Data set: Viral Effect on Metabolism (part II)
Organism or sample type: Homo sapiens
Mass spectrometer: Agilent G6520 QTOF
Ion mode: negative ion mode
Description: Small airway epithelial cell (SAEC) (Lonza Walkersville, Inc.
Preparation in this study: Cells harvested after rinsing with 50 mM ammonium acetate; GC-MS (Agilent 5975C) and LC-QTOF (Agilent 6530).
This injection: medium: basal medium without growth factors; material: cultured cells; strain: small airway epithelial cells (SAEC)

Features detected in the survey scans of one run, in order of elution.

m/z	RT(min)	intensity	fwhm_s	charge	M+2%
445.274	12.51	9.4e2	7	-	-
206.913	12.53	1.4e3	44	-	-
621.354	12.53	1.0e3	44	-	-
165.022	12.53	1.0e3	7	-	-
435.287	12.54	1.8e3	26	-	-
261.124	12.54	9.5e2	9	-	-
511.293	12.56	9.5e2	21	-	-
450.305	12.56	9.3e2	24	-	-
261.055	12.58	9.9e2	15	-	-
262.878	12.58	9.8e2	13	-	-
156.950	12.59	1.1e3	17	-	-
180.993	12.61	1.8e3	31	-	-
635.358	12.61	1.4e3	89	-	-
503.273	12.61	1.2e3	8	-	-
222.888	12.61	1.1e3	16	-	-
205.053	12.63	1.6e3	56	-	-
490.289	12.63	1.1e3	12	-	-
277.053	12.63	9.3e2	22	-	-
304.169	12.64	1.3e3	39	-	-
474.272	12.64	1.1e3	29	-	-
159.012	12.64	1.0e3	41	-	-
155.949	12.64	9.8e2	12	-	-
435.282	12.66	1.8e3	11	-	-
470.254	12.68	1.8e3	43	-	-
417.269	12.68	1.4e3	96	-	-
61.989	12.68	1.3e3	24	-	-
472.254	12.69	1.3e3	28	-	-
253.217	12.69	1.2e3	64	-	-
1062.019	12.69	1.2e3	88	-	-
347.212	12.69	1.1e3	49	-	-
220.065	12.71	1.5e3	79	-	-
391.245	12.71	1.5e3	59	-	-
140.941	12.71	1.1e3	47	-	-
460.293	12.71	1.0e3	8	-	-
473.283	12.73	2.3e3	70	-	-
514.298	12.73	1.8e3	65	-	-
503.277	12.73	1.4e3	30	-	-
513.289	12.73	1.4e3	47	-	-
339.032	12.73	1.3e3	23	-	-
337.229	12.73	9.6e2	11	-	-
908.052	12.73	9.2e2	185	-	-
517.285	12.74	1.5e3	32	-	-
271.083	12.74	1.2e3	20	-	-
253.070	12.74	1.2e3	11	-	-
471.261	12.74	1.1e3	42	-	-
471.269	12.76	1.1e3	9	-	-
474.262	12.76	1.0e3	7	-	-
495.269	12.76	9.3e2	16	-	-
476.328	12.78	1.9e3	37	-	-
444.242	12.78	1.2e3	13	-	-
263.104	12.78	1.0e3	45	-	-
255.023	12.79	1.4e3	22	-	-
275.105	12.79	1.3e3	65	-	-
271.010	12.79	1.1e3	7	-	-
463.283	12.81	1.6e3	72	-	-
565.317	12.81	9.4e2	16	-	-
330.979	12.83	1.2e3	33	-	-
461.285	12.84	2.3e3	86	-	-
488.280	12.84	1.7e3	46	-	-
663.353	12.84	1.4e3	22	-	-
497.276	12.84	9.2e2	13	-	-
220.066	12.86	1.7e3	15	-	-
232.922	12.86	1.2e3	28	-	-
665.330	12.86	9.1e2	12	-	-
202.054	12.88	2.4e3	97	-	-
262.075	12.88	1.1e3	45	-	-
334.144	12.88	1.0e3	65	-	-
365.231	12.89	1.3e3	10	-	-
255.026	12.91	1.6e3	15	-	-
291.100	12.91	1.6e3	32	-	-
325.022	12.91	1.5e3	15	-	-
351.093	12.91	9.9e2	21	-	-
557.326	12.91	9.3e2	12	-	-
390.252	12.93	2.9e3	64	-	-
209.068	12.93	1.6e3	22	-	-
253.071	12.93	1.1e3	16	-	-
460.310	12.93	1.0e3	16	-	-
271.081	12.93	1.0e3	21	-	-
364.239	12.93	9.5e2	10	-	-
489.281	12.94	2.6e3	76	-	-
448.266	12.94	1.3e3	24	-	-
637.343	12.94	1.1e3	31	-	-
169.987	12.96	1.5e3	9	-	-
263.041	12.96	1.2e3	41	-	-
474.266	12.96	9.8e2	6	-	-
130.993	12.98	1.2e3	28	-	-
154.056	12.99	1.1e3	8	-	-
115.003	12.99	1.1e3	9	-	-
72.970	12.99	9.0e2	47	-	-
329.957	13.01	1.2e3	17	-	-
301.065	13.03	2.6e3	6	-	-
250.029	13.04	1.8e3	17	-	-
266.003	13.04	1.4e3	12	-	-
415.009	13.04	1.3e3	13	-	-
167.021	13.06	1.6e3	11	-	-
305.939	13.06	1.5e3	17	-	-
528.078	13.08	2.3e3	11	-	-
582.007	13.08	1.4e3	11	-	-
222.036	13.08	9.3e2	9	-	-
560.026	13.09	2.2e3	10	1	-
566.036	13.09	2.0e3	9	-	-
185.004	13.09	1.7e3	15	-	-
506.093	13.09	1.3e3	8	-	-
228.046	13.09	1.3e3	10	-	-
129.088	13.09	9.2e2	10	-	-
522.068	13.11	2.2e3	8	-	-
528.074	13.11	2.2e3	8	-	-
538.041	13.11	1.3e3	8	-	-
204.005	13.13	1.3e3	14	-	-
239.968	13.14	1.6e3	14	-	-
380.098	13.14	1.0e3	15	-	-
847.108	13.16	2.3e3	9	1	-
853.119	13.16	2.0e3	9	1	-
869.088	13.16	1.7e3	10	1	-
605.997	13.18	1.0e3	253	-	-
684.082	13.23	2.6e3	11	1	-
722.038	13.23	1.5e3	11	-	-
230.992	13.24	1.6e3	12	-	-
160.061	13.24	1.4e3	12	-	-
724.074	13.24	1.3e3	9	-	-
280.982	13.26	1.3e3	28	-	-
448.265	13.26	1.1e3	20	-	-
388.133	13.28	1.0e3	69	-	-
463.283	13.29	1.5e3	12	-	-
480.970	13.29	1.5e3	13	-	-
195.032	13.29	9.8e2	9	-	-
503.277	13.31	1.3e3	33	-	-
347.209	13.31	1.1e3	13	-	-
497.273	13.31	1.0e3	9	-	-
258.919	13.31	9.7e2	18	-	-
499.280	13.31	9.5e2	23	-	-
325.020	13.34	1.8e3	13	-	-
588.953	13.34	1.5e3	14	-	-
325.017	13.36	1.8e3	14	-	-
205.053	13.36	1.3e3	19	-	-
502.249	13.36	9.1e2	15	-	-
274.052	13.38	1.7e3	35	-	-
432.264	13.38	1.7e3	70	-	-
470.255	13.38	1.6e3	135	-	-
330.983	13.38	1.2e3	29	-	-
174.059	13.39	2.3e3	93	-	-
337.232	13.39	1.2e3	10	-	-
538.958	13.41	2.2e3	12	-	-
244.905	13.41	1.7e3	60	-	-
232.924	13.41	1.6e3	19	-	-
475.297	13.41	1.4e3	17	-	-
474.267	13.41	1.3e3	21	-	-
156.943	13.43	1.0e3	10	-	-
430.970	13.44	2.2e3	13	-	-
176.980	13.44	1.2e3	35	-	-
339.033	13.44	1.1e3	39	-	-
253.215	13.44	9.9e2	16	-	-
497.277	13.44	9.6e2	26	-	-
530.296	13.44	9.2e2	8	-	-
489.283	13.46	2.0e3	19	1	41
345.088	13.46	1.3e3	55	-	-
271.081	13.46	1.2e3	57	-	-
603.351	13.46	9.1e2	18	1	-
489.276	13.48	2.5e3	9	-	-
463.288	13.48	1.5e3	10	-	-
291.102	13.49	1.6e3	60	-	-
310.878	13.49	1.2e3	55	-	-
501.271	13.49	1.0e3	6	-	-
253.218	13.51	2.4e3	13	-	-
241.217	13.51	1.9e3	30	-	-
337.234	13.51	1.8e3	7	-	-
1034.992	13.51	1.8e3	29	-	-
475.299	13.51	1.7e3	89	-	-
281.249	13.51	1.6e3	26	-	-
192.070	13.51	1.5e3	64	-	-
957.970	13.51	1.4e3	17	-	-
1041.041	13.51	1.3e3	23	-	-
419.245	13.51	9.7e2	17	-	-
206.914	13.51	9.6e2	34	-	-
517.285	13.53	1.4e3	41	-	-
263.039	13.53	1.4e3	21	-	-
261.126	13.53	1.2e3	29	-	-
258.922	13.53	1.1e3	11	-	-
365.108	13.54	1.1e3	11	-	-
471.264	13.56	1.1e3	25	-	-
275.105	13.58	1.2e3	31	-	-
255.025	13.59	1.4e3	45	-	-
513.287	13.59	1.3e3	26	-	-
430.245	13.59	1.1e3	29	-	-
134.972	13.59	9.7e2	8	-	-
380.975	13.61	1.5e3	26	-	-
663.352	13.61	1.4e3	53	-	-
488.960	13.63	1.3e3	20	-	-
445.263	13.63	9.5e2	11	-	-
564.339	13.63	9.3e2	32	-	-
473.284	13.64	2.4e3	19	-	-
182.058	13.64	2.0e3	17	-	-
271.018	13.64	1.4e3	17	-	-
474.274	13.64	1.1e3	19	-	-
168.038	13.66	2.3e3	6	-	-
244.056	13.66	1.1e3	11	-	-
457.287	13.66	9.3e2	23	-	-
242.080	13.68	1.2e3	21	-	-
254.026	13.68	9.1e2	34	-	-
220.065	13.69	1.8e3	88	-	-
635.358	13.69	1.3e3	101	-	-
174.956	13.69	1.3e3	44	-	-
472.254	13.69	1.2e3	41	-	-
501.268	13.69	1.1e3	6	-	-
565.326	13.69	9.6e2	10	-	-
96.970	13.71	2.1e3	17	-	-
168.040	13.71	1.8e3	12	-	-
603.347	13.71	9.2e2	66	-	-
365.229	13.73	1.5e3	9	-	-
446.253	13.73	1.0e3	7	-	-
78.959	13.73	9.7e2	22	-	-
511.280	13.73	9.7e2	29	-	-
497.272	13.73	9.6e2	16	-	-
275.105	13.74	1.4e3	6	-	-
755.456	13.74	9.8e2	183	1	-
361.188	13.74	9.2e2	31	-	-
347.211	13.76	1.4e3	83	-	-
495.272	13.76	9.8e2	22	-	-
276.853	13.76	9.7e2	18	-	-
582.369	13.78	2.2e3	499	-	-
351.094	13.78	1.4e3	84	-	-
180.953	13.78	1.0e3	15	-	-
414.253	13.79	1.6e3	157	-	-
365.235	13.79	1.4e3	7	-	-
592.331	13.79	1.1e3	34	-	-
665.335	13.81	1.0e3	61	-	-
195.036	13.81	1.0e3	20	-	-
490.281	13.81	9.5e2	8	-	-
209.069	13.83	1.8e3	30	-	-
488.287	13.83	1.4e3	13	-	-
263.105	13.83	1.0e3	12	-	-
637.346	13.84	1.1e3	49	-	-
444.247	13.84	1.1e3	42	-	-
261.127	13.86	1.3e3	62	-	-
180.991	13.88	1.5e3	119	-	-
503.280	13.88	1.4e3	30	-	-
326.851	13.88	1.3e3	51	-	-
202.054	13.89	2.4e3	92	-	-
339.034	13.89	1.2e3	40	-	-
337.234	13.89	1.1e3	42	-	-
156.948	13.89	9.4e2	7	-	-
351.099	13.91	1.1e3	10	-	-
361.192	13.91	9.2e2	30	-	-
277.055	13.91	9.2e2	8	-	-
471.270	13.93	1.4e3	8	-	-
592.324	13.93	1.0e3	6	-	-
235.181	13.94	1.5e3	153	-	-
448.269	13.94	1.4e3	48	-	-
255.028	13.94	1.4e3	7	-	-
114.926	13.94	1.2e3	69	-	-
497.273	13.94	1.1e3	21	-	-
254.021	13.94	1.1e3	21	-	-
445.276	13.94	1.1e3	11	-	-
450.311	13.96	1.3e3	43	-	-
364.237	13.96	1.2e3	46	-	-
180.952	13.96	1.0e3	18	-	-
511.266	13.96	1.0e3	9	-	-
297.104	13.96	9.8e2	9	-	-
515.292	13.98	1.6e3	97	-	-
199.170	13.98	1.0e3	46	-	-
72.970	13.98	9.4e2	76	-	-
365.230	13.99	1.7e3	11	-	-
446.247	13.99	1.0e3	11	-	-
140.944	13.99	1.0e3	12	-	-
488.283	14.01	1.8e3	47	-	-
61.989	14.01	1.4e3	86	-	-
271.019	14.01	1.2e3	10	-	-
260.880	14.03	1.5e3	51	-	-
513.289	14.03	1.4e3	41	-	-
444.245	14.04	1.2e3	21	-	-
176.981	14.04	1.0e3	18	-	-
281.248	14.04	1.0e3	121	-	-
365.110	14.04	1.0e3	56	-	-
296.086	14.04	9.6e2	10	-	-
529.279	14.04	9.5e2	27	-	-
274.102	14.06	2.3e3	12	-	-
236.861	14.06	1.8e3	57	-	-
235.179	14.06	1.1e3	8	-	-
430.246	14.06	1.1e3	32	-	-
490.289	14.06	9.9e2	38	-	-
477.325	14.06	9.7e2	21	-	-
330.982	14.08	1.2e3	32	-	-
230.992	14.09	1.4e3	20	-	-
608.383	14.09	1.2e3	157	-	-
297.200	14.09	9.5e2	35	-	-
591.334	14.11	1.7e3	156	-	-
263.039	14.13	1.9e3	40	-	-
156.943	14.13	9.6e2	10	-	-
461.287	14.14	2.5e3	92	-	-
474.273	14.14	1.4e3	33	-	-
248.046	14.14	1.0e3	14	-	-
516.297	14.14	9.3e2	14	-	-
609.353	14.16	1.7e3	186	-	-
326.849	14.16	1.1e3	28	-	-
391.248	14.18	1.4e3	71	-	-
364.237	14.18	1.3e3	38	-	-
637.341	14.19	1.1e3	44	-	-
502.345	14.19	1.0e3	27	-	-
304.169	14.21	1.7e3	73	-	-
289.115	14.21	1.3e3	11	-	-
431.272	14.21	9.1e2	18	-	-
210.915	14.23	1.1e3	47	-	-
511.285	14.23	9.5e2	12	-	-
664.346	14.23	9.4e2	35	-	-
607.383	14.24	2.8e3	451	-	-
448.267	14.24	1.6e3	36	-	-
435.285	14.26	2.7e3	69	-	-
274.053	14.26	1.6e3	56	-	-
418.253	14.26	1.6e3	89	-	-
450.309	14.26	1.3e3	24	-	-
445.278	14.26	1.1e3	17	-	-
491.272	14.26	9.2e2	17	-	-
60.994	14.28	1.8e3	72	-	-
280.983	14.28	1.5e3	58	-	-
263.102	14.28	1.1e3	32	-	-
209.070	14.29	1.7e3	32	-	-
365.230	14.29	1.5e3	5	-	-
205.053	14.31	1.6e3	73	-	-
471.263	14.31	1.5e3	57	-	-
472.250	14.31	1.4e3	29	-	-
330.985	14.31	1.1e3	12	-	-
533.259	14.31	1.1e3	22	-	-
271.084	14.31	1.1e3	20	-	-
624.405	14.31	1.1e3	110	-	-
462.284	14.31	1.0e3	7	-	-
583.348	14.33	1.3e3	78	-	-
255.027	14.33	1.1e3	19	-	-
565.319	14.33	1.0e3	37	-	-
276.853	14.33	1.0e3	35	-	-
477.317	14.33	1.0e3	9	1	-
420.252	14.33	9.7e2	24	-	-
211.065	14.33	9.2e2	6	-	-
514.300	14.34	2.2e3	90	-	-
463.287	14.34	1.9e3	5	-	-
375.178	14.34	1.1e3	40	-	-
388.139	14.36	9.1e2	10	-	-
318.147	14.38	1.2e3	53	-	-
489.280	14.39	2.8e3	71	-	-
132.996	14.39	1.5e3	103	-	-
517.280	14.39	1.4e3	43	-	-
260.880	14.41	1.1e3	19	-	-
477.328	14.41	9.6e2	6	-	-
210.917	14.43	9.6e2	10	-	-
417.269	14.44	1.6e3	96	-	-
235.182	14.44	1.4e3	11	-	-
444.248	14.44	9.4e2	14	-	-
625.395	14.44	9.1e2	40	-	-
192.903	14.44	9.1e2	26	-	-
258.921	14.46	1.5e3	50	-	-
450.305	14.46	1.2e3	12	-	-
253.217	14.46	1.1e3	60	-	-
210.913	14.46	1.0e3	10	-	-
365.230	14.48	1.9e3	10	-	-
432.265	14.48	1.7e3	348	-	-
263.099	14.48	1.0e3	10	-	-
304.170	14.49	1.5e3	26	-	-
255.024	14.49	1.2e3	27	-	-
533.255	14.49	1.1e3	37	-	-
474.280	14.49	9.7e2	8	-	-
277.054	14.49	9.6e2	15	-	-
463.288	14.51	1.9e3	17	-	-
196.994	14.51	1.8e3	27	-	-
174.956	14.51	1.7e3	33	-	-
365.236	14.51	1.5e3	20	-	-
271.078	14.51	1.2e3	17	-	-
462.279	14.51	9.1e2	34	-	-
291.100	14.53	1.8e3	44	-	-
460.304	14.53	1.3e3	13	-	-
263.038	14.54	1.7e3	71	-	-
592.327	14.54	1.1e3	75	-	-
156.948	14.54	1.1e3	15	-	-
511.285	14.54	1.0e3	11	-	-
445.271	14.54	9.5e2	11	-	-
505.272	14.54	9.1e2	24	-	-
230.990	14.56	1.3e3	13	-	-
261.124	14.56	1.2e3	11	-	-
517.288	14.56	1.1e3	9	-	-
497.279	14.56	9.4e2	13	-	-
665.335	14.56	9.4e2	14	-	-
227.200	14.58	1.3e3	12	-	-
450.315	14.58	1.3e3	21	-	-
460.308	14.58	1.2e3	32	-	-
406.245	14.58	1.0e3	71	-	-
497.275	14.58	9.9e2	49	-	-
511.272	14.58	9.7e2	8	-	-
485.255	14.58	9.2e2	16	-	-
472.254	14.59	1.3e3	14	-	-
210.918	14.59	1.1e3	8	-	-
394.973	14.59	1.0e3	22	-	-
248.046	14.59	9.3e2	17	-	-
388.134	14.59	9.3e2	9	-	-
409.279	14.59	9.2e2	18	-	-
209.068	14.61	1.7e3	25	-	-
663.348	14.61	1.2e3	84	-	-
195.036	14.61	1.2e3	7	-	-
517.281	14.63	1.3e3	6	-	-
262.075	14.63	1.3e3	89	-	-
327.013	14.63	1.1e3	9	-	-
430.972	14.63	9.7e2	41	-	-
592.334	14.63	9.5e2	28	1	-
